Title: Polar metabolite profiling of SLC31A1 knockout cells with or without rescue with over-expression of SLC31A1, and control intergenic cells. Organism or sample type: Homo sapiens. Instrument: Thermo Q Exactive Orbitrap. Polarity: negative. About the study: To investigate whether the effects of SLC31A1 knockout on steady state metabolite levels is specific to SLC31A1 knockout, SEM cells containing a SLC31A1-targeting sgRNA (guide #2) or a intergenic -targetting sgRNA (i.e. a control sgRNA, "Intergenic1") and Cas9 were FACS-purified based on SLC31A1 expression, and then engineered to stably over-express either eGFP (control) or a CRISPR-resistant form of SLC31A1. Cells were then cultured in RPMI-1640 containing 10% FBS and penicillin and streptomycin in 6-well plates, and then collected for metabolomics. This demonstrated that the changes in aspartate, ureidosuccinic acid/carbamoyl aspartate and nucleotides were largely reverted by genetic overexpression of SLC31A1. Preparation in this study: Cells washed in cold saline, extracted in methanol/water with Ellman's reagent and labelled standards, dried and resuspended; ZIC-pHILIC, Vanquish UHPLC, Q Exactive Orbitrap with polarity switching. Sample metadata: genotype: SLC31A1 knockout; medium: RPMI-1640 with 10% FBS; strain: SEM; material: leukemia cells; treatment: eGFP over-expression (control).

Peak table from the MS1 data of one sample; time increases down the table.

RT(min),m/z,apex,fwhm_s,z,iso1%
10.88,333.027,8.0e5,16,-,-
10.88,133.010,7.8e5,6,-,-
10.88,105.023,7.6e5,19,-,-
10.88,174.947,7.2e5,19,-,-
10.88,277.033,6.3e5,8,-,-
10.88,90.752,5.4e5,13,-,-
10.88,351.027,4.5e5,14,-,-
10.88,150.980,4.1e5,13,-,-
10.88,224.978,3.3e5,11,-,-
10.88,559.025,3.1e5,8,-,-
10.90,519.057,3.2e5,8,-,-
10.91,268.916,3.6e6,10,1,12
10.91,274.025,3.3e6,8,-,-
10.91,106.023,3.3e6,21,-,-
10.91,396.972,2.3e6,19,-,-
10.91,89.024,1.8e6,16,-,-
10.91,564.964,1.4e6,8,1,18
10.91,246.030,1.4e6,10,1,8
10.91,71.014,1.3e6,11,-,-
10.91,362.983,1.2e6,8,-,-
10.91,201.038,1.0e6,10,-,-
10.91,88.988,8.5e5,19,-,-
10.91,338.989,8.3e5,6,-,-
10.91,198.986,7.7e5,26,-,-
10.91,354.989,7.7e5,8,-,-
10.91,375.938,6.7e5,13,1,26
10.91,197.895,6.5e5,16,-,-
10.91,299.015,5.8e5,8,-,-
10.91,304.996,5.1e5,6,-,-
10.91,193.035,5.0e5,11,-,-
10.91,363.186,3.8e5,8,-,-
10.91,359.948,3.6e5,13,-,-
10.92,474.949,3.9e5,10,-,-
10.93,305.032,1.4e6,10,1,14
10.93,352.982,1.1e6,12,-,-
10.93,125.024,8.6e5,16,-,-
10.93,232.940,8.3e5,12,-,-
10.93,133.019,8.0e5,10,-,-
10.93,283.030,6.9e5,10,-,-
10.93,218.035,6.8e5,10,-,-
10.93,358.956,6.7e5,12,-,-
10.93,221.060,5.7e5,12,-,-
10.93,308.992,4.8e5,10,-,-
10.93,430.959,4.6e5,8,-,-
10.93,131.016,4.5e5,11,-,-
10.93,177.040,4.4e5,10,-,-
10.93,159.030,4.1e5,18,-,-
10.93,432.966,3.8e5,10,-,-
10.93,316.954,3.8e5,9,-,-
10.93,304.036,3.8e5,9,-,-
10.93,396.067,3.7e5,11,-,-
10.93,332.031,3.0e5,14,-,-
10.95,359.120,3.4e5,8,-,-
10.96,348.026,3.7e6,13,-,-
10.96,170.994,3.5e6,11,-,-
10.96,321.064,1.8e6,8,1,16
10.96,360.945,1.4e6,11,-,-
10.96,422.039,1.2e6,9,-,-
10.96,236.988,1.0e6,11,-,-
10.96,215.033,9.7e5,14,-,-
10.96,205.052,8.9e5,14,-,-
10.96,221.012,7.6e5,10,-,-
10.96,192.051,7.3e5,13,-,-
10.96,394.068,6.8e5,11,-,-
10.96,293.069,6.7e5,8,-,-
10.96,278.982,6.1e5,8,-,-
10.96,141.019,6.0e5,18,-,-
10.96,320.068,6.0e5,8,-,-
10.96,421.043,5.8e5,8,-,-
10.96,292.020,5.3e5,13,-,-
10.96,274.872,4.2e5,8,-,-
10.96,626.937,4.1e5,11,-,-
10.96,312.464,3.7e5,7,-,-
10.96,351.074,3.4e5,8,-,-
10.96,217.030,3.1e5,11,-,-
10.98,395.064,2.2e6,11,-,-
10.98,280.978,1.5e6,14,-,-
10.98,353.507,3.3e5,8,-,-
10.98,445.054,2.8e6,11,1,12
10.98,708.023,1.3e6,10,1,37
10.98,290.020,1.1e6,14,-,-
10.98,705.970,7.2e5,11,-,-
10.98,105.022,5.5e5,19,-,-
10.98,319.031,5.4e5,8,-,-
10.98,443.030,4.7e5,8,-,-
10.98,178.992,4.7e5,18,-,-
10.98,279.981,4.5e5,13,-,-
10.98,225.062,3.9e5,8,-,-
10.98,378.049,3.5e5,10,-,-
10.98,367.033,3.2e5,14,-,-
11.01,392.028,7.4e5,10,-,-
11.01,335.007,6.4e5,11,-,-
11.01,154.996,4.7e5,19,-,-
11.01,204.945,3.3e5,18,-,-
11.01,170.939,3.2e5,11,-,-
11.01,110.025,3.0e5,19,-,-
11.04,516.974,3.7e6,8,2,36
11.04,289.034,1.4e6,13,1,10
11.04,625.934,1.4e6,10,-,-
11.04,198.004,6.8e5,18,-,-
11.04,528.459,6.7e5,8,-,-
11.04,259.926,3.8e5,5,-,-
11.06,237.025,3.5e6,12,-,-
11.06,264.474,1.8e6,12,-,-
11.06,119.035,1.8e6,11,-,-
11.06,392.904,1.2e6,12,-,-
11.06,335.043,1.2e6,8,-,-
11.06,549.940,1.0e6,10,1,21
11.06,563.935,7.6e5,14,-,-
11.06,390.955,4.7e5,6,-,-
11.06,558.911,3.4e5,8,-,-
11.06,543.943,3.3e5,4,-,-
11.08,347.007,1.7e6,8,-,-
11.08,449.939,6.9e5,9,-,-
11.08,353.053,6.1e5,10,-,-
11.08,363.038,5.5e5,8,-,-
11.08,381.049,5.2e5,4,-,-
11.09,134.047,2.4e6,67,-,-
11.09,281.464,1.1e6,8,-,-
11.09,426.982,1.1e6,10,1,18
11.09,149.009,5.9e5,13,-,-
11.09,277.037,4.6e5,15,-,-
11.09,346.010,4.5e5,10,-,-
11.09,561.909,4.2e5,11,-,-
11.09,139.015,3.9e5,13,-,-
11.09,513.974,3.3e5,12,-,-
11.09,781.457,3.2e5,8,-,-
11.11,246.919,8.2e5,10,-,-
11.12,161.009,3.2e6,13,1,9
11.12,453.033,1.1e6,10,-,-
11.12,378.037,1.0e6,13,-,-
11.12,142.999,8.2e5,11,-,-
11.12,289.937,5.0e5,8,-,-
11.12,127.004,4.9e5,59,-,-
11.12,179.020,3.2e5,13,-,-
11.12,85.030,3.2e5,30,-,-
11.12,121.030,3.1e5,14,-,-
11.14,135.024,1.5e6,8,-,-
11.14,479.949,9.6e5,12,1,28
11.14,103.004,7.2e5,16,-,-
11.14,392.986,7.1e5,12,-,-
11.14,406.032,6.0e5,7,-,-
11.14,197.977,4.6e5,11,-,-
11.14,154.996,4.5e5,19,-,-
11.14,367.487,4.3e5,5,-,-
11.14,153.990,4.2e5,13,-,-
11.14,217.035,3.8e5,11,-,-
11.14,174.041,3.7e5,18,-,-
11.17,376.021,2.0e6,11,-,-
11.17,423.000,1.9e6,13,-,-
11.17,735.980,1.3e6,11,1,31
11.17,72.993,5.3e5,30,-,-
11.17,392.991,3.8e5,11,-,-
11.17,200.986,3.0e5,13,-,-
11.20,137.034,1.8e6,19,-,-
11.20,307.048,1.0e6,17,-,-
11.20,279.053,8.8e5,23,-,-
11.20,157.012,8.8e5,18,-,-
11.20,415.037,7.3e5,18,-,-
11.20,282.020,5.3e5,10,-,-
11.20,423.255,4.1e5,13,-,-
11.20,587.031,3.5e5,10,-,-
11.20,795.052,3.4e5,8,-,-
11.20,396.020,3.4e5,21,-,-
11.20,306.052,3.3e5,14,-,-
11.20,148.994,3.2e5,35,-,-
11.20,121.041,3.1e5,37,-,-
11.20,112.999,3.0e5,19,-,-
11.22,456.993,1.7e6,14,1,13
11.22,135.035,1.4e6,14,-,-
11.22,135.025,1.3e6,16,-,-
11.22,135.025,1.3e6,16,-,-
11.22,422.985,7.8e5,13,-,-
11.22,105.758,5.7e5,18,-,-
11.22,294.179,3.0e5,26,-,-
11.25,423.053,2.5e6,16,-,-
11.25,437.019,1.6e6,10,1,18
11.25,310.989,1.6e6,29,-,-
11.25,172.955,1.5e6,34,-,-
11.25,423.062,1.0e6,16,-,-
11.25,393.047,4.0e5,14,-,-
11.25,422.796,3.0e5,13,-,-
11.25,422.003,3.0e5,13,-,-
11.25,295.067,3.0e5,14,-,-
11.27,289.115,8.5e5,11,-,-
11.27,423.070,3.7e5,15,-,-
11.28,423.047,1.7e6,12,-,-
11.28,459.001,7.2e5,13,1,17
11.28,309.992,4.5e5,19,-,-
11.28,422.051,4.5e5,16,-,-
11.28,233.011,3.8e5,10,-,-
11.28,189.052,3.8e5,8,-,-
11.28,108.992,3.7e5,19,-,-
11.30,228.997,1.3e6,24,-,-
11.30,536.070,3.6e5,10,-,-
11.30,266.052,3.5e5,12,-,-
11.30,407.008,3.0e5,11,-,-
11.33,351.038,3.3e6,24,-,-
11.33,321.027,2.6e6,17,-,-
11.33,319.044,1.4e6,16,1,13
11.33,362.051,1.0e6,12,-,-
11.33,742.069,5.6e5,14,-,-
11.33,363.038,5.5e5,3,-,-
11.33,274.935,4.7e5,11,-,-
11.33,394.043,4.3e5,11,-,-
11.33,392.027,3.7e5,8,-,-
11.33,319.012,3.3e5,5,-,-
11.33,282.010,3.2e5,10,-,-
11.35,249.042,4.6e5,27,-,-
11.36,135.036,8.8e5,29,-,-
11.36,145.014,6.0e5,11,-,-
11.36,320.031,5.4e5,20,-,-
11.36,204.944,4.7e5,10,-,-
11.36,163.113,3.7e5,381,-,-
11.36,291.017,3.3e5,6,-,-
11.36,86.025,3.1e5,13,-,-
11.38,352.041,4.3e5,21,-,-
11.38,364.033,5.2e5,5,-,-
11.38,405.040,3.3e5,11,-,-
11.38,259.022,3.1e5,12,-,-
11.41,158.009,8.9e5,13,-,-
11.41,350.042,8.6e5,24,-,-
11.41,277.930,6.4e5,15,-,-
11.41,197.977,3.9e5,11,-,-
11.41,126.020,3.7e5,37,-,-
11.41,373.062,3.7e5,6,-,-
11.41,232.939,3.2e5,10,-,-
11.43,391.045,6.3e5,10,-,-
11.44,75.009,3.1e6,26,-,-
11.44,274.961,3.0e6,10,-,-
11.44,285.073,1.7e6,10,-,-
11.44,133.034,1.6e6,10,1,12
11.44,239.004,9.0e5,34,-,-
11.44,114.020,7.6e5,13,-,-
11.44,88.040,7.5e5,13,-,-
11.44,144.923,7.4e5,21,-,-
11.44,197.018,5.3e5,13,-,-
11.44,363.057,4.8e5,11,-,-
11.44,170.939,4.7e5,16,-,-
11.44,153.990,3.9e5,14,-,-
11.44,275.961,3.9e5,11,-,-
11.44,390.049,3.0e5,8,-,-
11.44,113.036,3.0e5,42,-,-
11.46,244.940,1.6e6,15,-,-
11.46,157.025,8.8e5,21,-,-
11.46,429.088,8.1e5,12,1,10
11.46,425.081,6.1e5,9,1,16
11.46,403.009,4.2e5,6,1,19
11.46,201.052,3.3e5,13,-,-
11.49,118.998,1.7e6,5,-,-
11.49,263.953,7.3e5,18,-,-
11.49,184.986,5.1e5,13,-,-
11.49,154.014,3.2e5,13,-,-
11.51,402.011,1.2e6,13,-,-
11.52,363.038,2.2e6,3,-,-
11.52,407.028,2.2e6,5,1,6
11.52,241.012,2.1e6,10,1,10
11.52,503.055,1.5e6,3,-,-
11.52,319.012,1.2e6,4,-,-
11.52,381.049,1.1e6,3,-,-
11.52,335.043,1.0e6,16,-,-
11.52,348.026,9.4e5,4,-,-
11.52,333.028,8.6e5,3,-,-
11.52,136.892,7.0e5,21,-,-
11.52,422.039,5.8e5,11,-,-
11.52,406.032,5.6e5,7,-,-
11.52,602.988,4.6e5,13,-,-
11.52,295.885,4.5e5,9,-,-
11.52,174.041,4.4e5,31,-,-
11.52,245.972,4.4e5,19,-,-
11.52,261.934,3.9e5,16,-,-
11.52,277.037,3.3e5,5,-,-
11.52,305.032,3.2e5,4,-,-
11.52,394.031,3.2e5,7,-,-
11.54,191.020,1.9e6,14,1,11
11.54,96.977,1.1e6,30,-,-
11.54,388.966,1.0e6,27,-,-
11.54,261.963,4.2e5,16,-,-
11.54,261.960,3.0e5,10,-,-
11.57,217.959,4.9e5,18,-,-
11.60,361.874,2.7e6,14,1,18
11.60,453.034,1.1e6,12,1,19
11.60,304.996,8.3e5,10,-,-
11.60,334.022,6.8e5,6,1,21
11.60,221.030,6.7e5,12,-,-
11.60,206.031,5.7e5,13,-,-
11.60,262.025,4.6e5,8,-,-
11.60,267.036,4.4e5,15,-,-
11.60,234.955,4.3e5,20,-,-
11.60,368.977,3.3e5,10,-,-
11.60,221.976,3.3e5,13,-,-
11.60,135.986,3.0e5,43,-,-
11.62,76.970,2.9e6,18,-,-
11.62,96.977,1.2e6,11,-,-
11.62,304.946,6.9e5,34,-,-
11.62,72.993,6.1e5,11,-,-
11.62,139.015,3.8e5,23,-,-
11.64,245.994,6.4e5,8,1,20
11.64,280.961,3.2e5,6,-,-
11.65,246.990,3.0e6,8,1,6
11.65,263.022,1.8e6,10,1,8
11.65,307.941,1.6e6,35,1,17
11.65,178.982,1.4e6,14,-,-
11.65,222.972,9.2e5,13,-,-
11.65,238.029,7.7e5,19,-,-
11.65,391.933,6.3e5,11,-,-
11.65,291.017,5.8e5,8,1,18
11.65,197.977,5.6e5,13,-,-
11.65,303.917,5.5e5,7,1,15
11.65,156.923,5.5e5,11,-,-
11.65,261.966,4.8e5,13,-,-
11.65,197.996,4.4e5,11,-,-
11.65,153.990,4.3e5,18,-,-
11.65,172.918,4.3e5,30,-,-
11.65,177.986,3.7e5,14,-,-
11.65,294.831,3.1e5,18,-,-
11.68,300.950,1.9e6,12,-,-
11.68,299.953,4.8e5,12,-,-
11.68,358.938,3.7e5,8,-,-
11.68,378.928,3.3e5,10,1,29
11.70,200.950,4.7e5,29,-,-
11.70,135.036,3.5e5,11,-,-
11.70,138.987,3.0e5,5,-,-
11.73,161.009,1.9e6,11,-,-
11.73,494.891,1.6e6,24,1,25
11.73,195.906,1.3e6,13,-,-
11.73,458.903,1.3e6,26,1,14
11.73,245.030,9.0e5,13,1,15
11.73,273.883,8.0e5,6,-,-
11.73,154.996,4.9e5,45,-,-
11.73,350.861,3.8e5,9,1,24
11.73,230.031,3.4e5,7,-,-
11.73,192.911,3.2e5,24,-,-
11.75,272.883,3.4e6,8,-,-
11.75,316.981,3.6e5,27,-,-
11.76,76.970,2.9e6,39,-,-
11.76,145.014,8.7e5,31,-,-
11.76,265.057,6.9e5,9,-,-
11.76,197.977,5.5e5,14,-,-
11.76,340.999,5.5e5,10,-,-
11.76,153.991,4.4e5,34,-,-
11.76,418.977,4.3e5,9,1,8
11.76,309.046,4.3e5,13,-,-
11.76,96.985,3.4e5,71,-,-
11.76,258.921,3.4e5,26,-,-
11.76,792.937,3.3e5,10,-,-
11.76,189.004,3.1e5,14,-,-
11.78,229.959,3.6e5,24,-,-
11.78,329.964,2.0e6,6,-,-
11.78,408.938,9.2e5,5,1,12
11.78,85.030,5.7e5,18,-,-
11.78,170.009,4.8e5,11,-,-
11.78,232.925,3.3e5,6,-,-
11.78,791.941,3.2e5,35,-,-
11.78,94.984,3.0e5,18,-,-
11.78,183.005,3.0e5,13,-,-
11.81,219.015,3.3e6,11,1,11
11.81,201.004,3.2e6,18,1,10
11.81,312.008,1.6e6,11,-,-
11.81,390.982,1.5e6,8,1,18
11.81,168.981,9.4e5,11,-,-
11.81,157.014,9.0e5,13,-,-
11.81,190.982,7.0e5,8,-,-
11.81,253.982,5.6e5,6,-,-
11.81,113.024,5.0e5,14,-,-
11.81,389.986,4.5e5,9,-,-
11.83,359.975,2.0e6,8,-,-
11.83,438.949,5.2e5,9,1,24
11.84,364.021,2.7e6,8,-,-
11.84,394.032,1.9e6,8,-,-
11.84,99.009,1.2e6,10,-,-
11.84,363.938,6.9e5,5,1,13
11.84,142.944,4.1e5,10,-,-
11.86,283.994,1.4e6,13,-,-
11.86,393.949,4.6e5,6,-,-
11.87,186.934,1.2e6,10,-,-
11.87,321.027,7.5e5,8,1,6
11.87,424.042,6.8e5,8,-,-
11.87,220.993,6.6e5,12,-,-
11.87,362.967,5.1e5,11,-,-
11.87,351.019,4.6e5,6,-,-
11.87,137.036,3.5e5,13,-,-
11.87,140.981,3.5e5,11,-,-
11.87,340.982,3.3e5,8,-,-
11.87,86.025,3.3e5,16,-,-
11.87,166.975,3.1e5,10,-,-
11.88,425.039,1.9e6,8,1,17
11.88,293.032,1.1e6,8,1,9
11.89,100.988,2.9e6,11,-,-
11.89,175.005,7.9e5,14,-,-
11.89,303.917,6.9e5,8,-,-
11.89,289.029,4.4e5,373,-,-
11.89,143.016,4.1e5,13,-,-
11.89,370.993,3.5e5,8,-,-
11.91,396.047,1.6e6,8,-,-
11.91,381.029,5.8e5,9,-,-
11.91,452.083,5.2e5,11,1,29
11.92,99.009,1.6e6,31,-,-
11.92,198.934,1.5e6,13,-,-
11.92,612.149,1.3e6,12,-,-
